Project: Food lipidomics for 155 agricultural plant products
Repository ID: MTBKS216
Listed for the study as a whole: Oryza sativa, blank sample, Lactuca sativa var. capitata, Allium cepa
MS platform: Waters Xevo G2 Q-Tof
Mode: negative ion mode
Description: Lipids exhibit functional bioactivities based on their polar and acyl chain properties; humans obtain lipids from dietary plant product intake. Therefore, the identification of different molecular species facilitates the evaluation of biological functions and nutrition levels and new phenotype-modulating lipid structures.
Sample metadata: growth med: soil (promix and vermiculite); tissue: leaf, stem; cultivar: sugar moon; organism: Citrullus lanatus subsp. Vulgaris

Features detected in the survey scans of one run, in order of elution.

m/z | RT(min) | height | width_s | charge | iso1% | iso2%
1560.1996 | 4.75 | 4.4e2 | 7 | 1 | 71 | -
995.5065 | 4.75 | 3.7e2 | 8 | - | - | -
694.4604 | 4.75 | 2.8e2 | 7 | - | - | -
993.5313 | 4.77 | 6.0e2 | 6 | - | - | -
876.5289 | 4.77 | 5.2e2 | 8 | - | - | -
1036.5357 | 4.77 | 3.7e2 | 8 | - | - | -
944.4798 | 4.77 | 3.1e2 | 6 | - | - | -
1592.2750 | 4.80 | 6.6e2 | 7 | - | - | -
741.5306 | 4.80 | 4.7e2 | 7 | - | - | -
1010.5476 | 4.80 | 3.3e2 | 9 | - | - | -
898.6726 | 4.82 | 7.1e2 | 6 | - | - | -
1584.1887 | 4.82 | 5.6e2 | 5 | - | - | -
994.4754 | 4.85 | 5.4e2 | 7 | - | - | -
854.6142 | 4.85 | 4.7e2 | 6 | - | - | -
819.5749 | 4.85 | 4.5e2 | 6 | - | - | -
805.5595 | 4.85 | 2.8e2 | 6 | - | - | -
916.5656 | 4.85 | 2.4e2 | 6 | - | - | -
956.4932 | 4.86 | 3.2e2 | 4 | - | - | -
693.4574 | 4.86 | 2.5e2 | 7 | - | - | -
841.5758 | 4.87 | 6.5e2 | 14 | - | - | -
1017.6865 | 4.87 | 5.7e2 | 2 | - | - | -
821.5716 | 4.87 | 2.5e2 | 9 | - | - | -
804.5702 | 4.88 | 6.8e2 | 5 | - | - | -
123.0580 | 4.88 | 3.3e2 | 28 | - | - | -
509.4868 | 4.89 | 3.8e2 | 5 | - | - | -
800.6182 | 4.89 | 2.8e2 | 3 | - | - | -
136.0524 | 4.89 | 2.0e2 | 11 | - | - | -
847.5755 | 4.89 | 4.0e2 | 3 | 1 | 82 | -
691.4284 | 4.89 | 3.4e2 | 8 | - | - | -
826.5630 | 4.89 | 3.4e2 | 3 | - | - | -
794.5500 | 4.89 | 2.1e2 | 2 | - | - | -
471.3777 | 4.89 | 2.0e2 | 3 | - | - | -
1018.6840 | 4.90 | 5.8e2 | 3 | 1 | 28 | -
759.6163 | 4.90 | 6.5e2 | 4 | - | - | -
671.4695 | 4.90 | 4.8e2 | 5 | - | - | -
848.5714 | 4.90 | 3.3e2 | 4 | - | - | -
854.5889 | 4.90 | 2.6e2 | 3 | - | - | -
124.0551 | 4.90 | 2.2e2 | 8 | - | - | -
715.5366 | 4.91 | 2.2e2 | 3 | - | - | -
439.4150 | 4.92 | 5.7e2 | 5 | - | - | -
874.5840 | 4.92 | 5.5e2 | 4 | 1 | 63 | -
199.8041 | 4.92 | 4.9e2 | 4 | - | - | -
692.4453 | 4.92 | 3.0e2 | 2 | - | - | -
888.5624 | 4.92 | 2.8e2 | 2 | - | - | -
159.9777 | 4.92 | 2.8e2 | 4 | - | - | -
1015.5040 | 4.92 | 2.5e2 | 3 | - | - | -
806.6014 | 4.92 | 2.3e2 | 5 | - | - | -
1001.5440 | 4.92 | 3.4e2 | 2 | - | - | -
746.5496 | 4.92 | 2.5e2 | 2 | - | - | -
760.6211 | 4.92 | 2.0e2 | 3 | - | - | -
745.5674 | 4.93 | 5.0e2 | 4 | - | - | -
814.5556 | 4.93 | 3.8e2 | 2 | - | - | -
101.9346 | 4.93 | 3.1e2 | 3 | - | - | -
812.5564 | 4.93 | 3.0e2 | 4 | - | - | -
926.4906 | 4.93 | 3.0e2 | 2 | - | - | -
928.6496 | 4.93 | 2.9e2 | 2 | - | - | -
947.5850 | 4.93 | 4.5e2 | 4 | - | - | -
762.6174 | 4.93 | 3.2e2 | 3 | - | - | -
121.0423 | 4.93 | 3.2e2 | 2 | - | - | -
927.6162 | 4.93 | 2.6e2 | 3 | - | - | -
970.5259 | 4.94 | 5.7e2 | 5 | - | - | -
761.6214 | 4.95 | 5.5e2 | 3 | 1 | 46 | -
1050.5083 | 4.95 | 5.0e2 | 3 | - | - | -
849.5934 | 4.95 | 3.4e2 | 6 | - | - | -
1011.5997 | 4.95 | 2.9e2 | 2 | - | - | -
939.5429 | 4.95 | 2.7e2 | 3 | - | - | -
219.8452 | 4.95 | 2.7e2 | 6 | - | - | -
950.5371 | 4.95 | 2.2e2 | 3 | - | - | -
828.5725 | 4.95 | 7.1e2 | 4 | - | - | -
451.3596 | 4.95 | 6.9e2 | 3 | - | - | -
734.6123 | 4.95 | 5.8e2 | 3 | - | - | -
888.5478 | 4.95 | 5.1e2 | 3 | - | - | -
876.5358 | 4.95 | 3.5e2 | 2 | - | - | -
123.0564 | 4.95 | 3.0e2 | 2 | - | - | -
142.8847 | 4.95 | 2.9e2 | 4 | - | - | -
320.7149 | 4.95 | 2.0e2 | 2 | - | - | -
195.8114 | 4.96 | 7.2e2 | 6 | - | - | -
822.5674 | 4.96 | 5.8e2 | 5 | - | - | -
137.0125 | 4.96 | 2.5e2 | 4 | - | - | -
197.8089 | 4.96 | 6.8e2 | 12 | - | - | -
1014.5080 | 4.96 | 5.9e2 | 3 | - | - | -
796.6207 | 4.96 | 4.3e2 | 5 | - | - | -
774.5961 | 4.96 | 4.2e2 | 5 | - | - | -
958.6066 | 4.96 | 2.0e2 | 3 | - | - | -
824.5838 | 4.97 | 6.6e2 | 2 | - | - | -
671.4655 | 4.97 | 5.4e2 | 8 | - | - | -
886.5917 | 4.97 | 4.0e2 | 3 | - | - | -
701.5738 | 4.97 | 3.4e2 | 3 | - | - | -
957.6236 | 4.97 | 3.3e2 | 3 | - | - | -
134.0381 | 4.97 | 3.0e2 | 15 | - | - | -
826.5579 | 4.97 | 2.9e2 | 3 | - | - | -
742.5440 | 4.97 | 2.1e2 | 5 | - | - | -
797.6270 | 4.98 | 5.8e2 | 3 | - | - | -
299.1988 | 4.98 | 4.2e2 | 4 | - | - | -
987.5015 | 4.98 | 3.7e2 | 2 | - | - | -
873.6043 | 4.98 | 3.5e2 | 4 | - | - | -
990.5086 | 4.98 | 3.1e2 | 3 | - | - | -
1579.2593 | 4.98 | 3.0e2 | 2 | - | - | -
850.6165 | 4.98 | 2.4e2 | 2 | - | - | -
151.0523 | 4.98 | 1.9e2 | 3 | - | - | -
1000.5161 | 4.99 | 4.4e2 | 5 | - | - | -
946.5916 | 4.99 | 2.5e2 | 4 | - | - | -
950.6732 | 4.99 | 2.5e2 | 3 | - | - | -
106.0420 | 4.99 | 2.2e2 | 4 | - | - | -
1011.5309 | 4.99 | 4.7e2 | 2 | - | - | -
195.8129 | 4.99 | 4.5e2 | 2 | - | - | -
1111.4860 | 4.99 | 2.3e2 | 4 | - | - | -
846.5840 | 4.99 | 2.1e2 | 2 | - | - | -
137.0067 | 4.99 | 2.1e2 | 4 | - | - | -
890.5624 | 4.99 | 2.0e2 | 4 | - | - | -
101.9319 | 4.99 | 1.9e2 | 5 | - | - | -
1112.5132 | 4.99 | 1.9e2 | 2 | - | - | -
768.5560 | 5.00 | 6.3e2 | 4 | - | - | -
898.5836 | 5.00 | 2.8e2 | 4 | - | - | -
986.5302 | 5.00 | 1.9e2 | 4 | - | - | -
831.6067 | 5.00 | 5.0e2 | 2 | - | - | -
803.5564 | 5.00 | 4.4e2 | 2 | - | - | -
995.5553 | 5.00 | 3.9e2 | 1 | - | - | -
159.9749 | 5.00 | 3.9e2 | 3 | - | - | -
968.4930 | 5.00 | 3.6e2 | 2 | - | - | -
956.6133 | 5.01 | 4.5e2 | 4 | - | - | -
804.5813 | 5.01 | 4.3e2 | 4 | - | - | -
322.7206 | 5.01 | 2.8e2 | 2 | - | - | -
829.5981 | 5.01 | 2.8e2 | 3 | - | - | -
853.6096 | 5.01 | 7.1e2 | 3 | - | - | -
870.5921 | 5.01 | 6.0e2 | 2 | - | - | -
858.6097 | 5.01 | 3.7e2 | 1 | - | - | -
144.8853 | 5.01 | 2.7e2 | 4 | - | - | -
693.4429 | 5.02 | 3.6e2 | 2 | - | - | -
847.5915 | 5.02 | 3.4e2 | 1 | - | - | -
142.8791 | 5.02 | 3.1e2 | 1 | - | - | -
1016.5214 | 5.02 | 2.5e2 | 5 | - | - | -
1036.5202 | 5.02 | 2.3e2 | 2 | - | - | -
1066.4858 | 5.02 | 2.0e2 | 3 | - | - | -
1012.5647 | 5.02 | 4.2e2 | 2 | - | - | -
1009.5399 | 5.02 | 3.4e2 | 2 | - | - | -
824.5355 | 5.02 | 2.8e2 | 2 | - | - | -
695.4599 | 5.02 | 2.7e2 | 1 | - | - | -
121.0409 | 5.02 | 2.6e2 | 2 | - | - | -
823.5871 | 5.02 | 2.3e2 | 4 | - | - | -
1013.5500 | 5.02 | 2.0e2 | 3 | - | - | -
984.5454 | 5.02 | 2.0e2 | 2 | - | - | -
828.5925 | 5.02 | 5.9e2 | 2 | - | - | -
670.4495 | 5.02 | 5.7e2 | 1 | - | - | -
1113.4976 | 5.02 | 3.7e2 | 3 | - | - | -
829.5814 | 5.02 | 2.6e2 | 3 | - | - | -
871.6107 | 5.03 | 3.3e2 | 5 | - | - | -
806.5967 | 5.03 | 2.0e2 | 2 | - | - | -
1014.5248 | 5.03 | 6.3e2 | 2 | - | - | -
844.6009 | 5.03 | 5.4e2 | 4 | 1 | 59 | -
1099.7112 | 5.03 | 5.0e2 | 6 | - | - | -
973.5244 | 5.03 | 3.8e2 | 4 | - | - | -
989.4893 | 5.03 | 3.1e2 | 1 | - | - | -
998.7102 | 5.03 | 2.9e2 | 3 | - | - | -
669.4535 | 5.04 | 7.2e2 | 6 | - | - | -
783.5826 | 5.04 | 5.0e2 | 4 | 1 | 47 | -
859.6300 | 5.04 | 3.6e2 | 2 | - | - | -
1013.5734 | 5.04 | 3.2e2 | 3 | - | - | -
927.6440 | 5.04 | 3.1e2 | 3 | - | - | -
942.6470 | 5.04 | 2.7e2 | 6 | - | - | -
951.4989 | 5.04 | 6.7e2 | 4 | - | - | -
831.5944 | 5.04 | 5.4e2 | 2 | - | - | -
299.1993 | 5.04 | 3.4e2 | 2 | - | - | -
101.9362 | 5.04 | 3.0e2 | 3 | - | - | -
151.0485 | 5.04 | 2.4e2 | 3 | - | - | -
995.5275 | 5.04 | 2.3e2 | 2 | - | - | -
952.5281 | 5.04 | 5.4e2 | 2 | - | - | -
993.5596 | 5.04 | 3.4e2 | 2 | - | - | -
761.6185 | 5.04 | 3.3e2 | 4 | - | - | -
320.7167 | 5.04 | 2.8e2 | 2 | - | - | -
850.5948 | 5.04 | 2.6e2 | 4 | - | - | -
1100.7118 | 5.05 | 4.2e2 | 2 | - | - | -
877.6721 | 5.05 | 3.8e2 | 4 | - | - | -
142.8830 | 5.05 | 3.2e2 | 3 | - | - | -
912.6948 | 5.05 | 2.3e2 | 2 | - | - | -
136.0524 | 5.05 | 2.1e2 | 2 | - | - | -
855.5346 | 5.05 | 2.0e2 | 2 | - | - | -
828.5696 | 5.05 | 4.8e2 | 3 | - | - | -
1013.5261 | 5.05 | 4.2e2 | 1 | - | - | -
946.5783 | 5.05 | 3.6e2 | 3 | - | - | -
1031.6926 | 5.05 | 2.1e2 | 3 | - | - | -
1011.5458 | 5.06 | 5.6e2 | 4 | - | - | -
893.6633 | 5.06 | 5.4e2 | 4 | - | - | -
1060.6648 | 5.06 | 5.0e2 | 2 | - | - | -
803.5705 | 5.06 | 3.6e2 | 4 | - | - | -
543.4708 | 5.06 | 3.3e2 | 2 | - | - | -
773.5780 | 5.06 | 2.7e2 | 2 | - | - | -
670.4577 | 5.06 | 2.4e2 | 4 | - | - | -
1035.6811 | 5.06 | 2.0e2 | 3 | - | - | -
805.5718 | 5.06 | 1.9e2 | 3 | - | - | -
870.5205 | 5.06 | 1.9e2 | 2 | - | - | -
760.6230 | 5.06 | 5.7e2 | 3 | - | - | -
776.6089 | 5.06 | 2.5e2 | 2 | - | - | -
913.6857 | 5.06 | 2.4e2 | 2 | - | - | -
1034.6604 | 5.06 | 2.2e2 | 4 | - | - | -
814.5658 | 5.06 | 2.2e2 | 2 | - | - | -
996.6909 | 5.07 | 5.5e2 | 2 | - | - | -
820.5567 | 5.07 | 4.2e2 | 3 | - | - | -
1000.5238 | 5.07 | 2.7e2 | 2 | - | - | -
1114.5028 | 5.07 | 2.4e2 | 2 | - | - | -
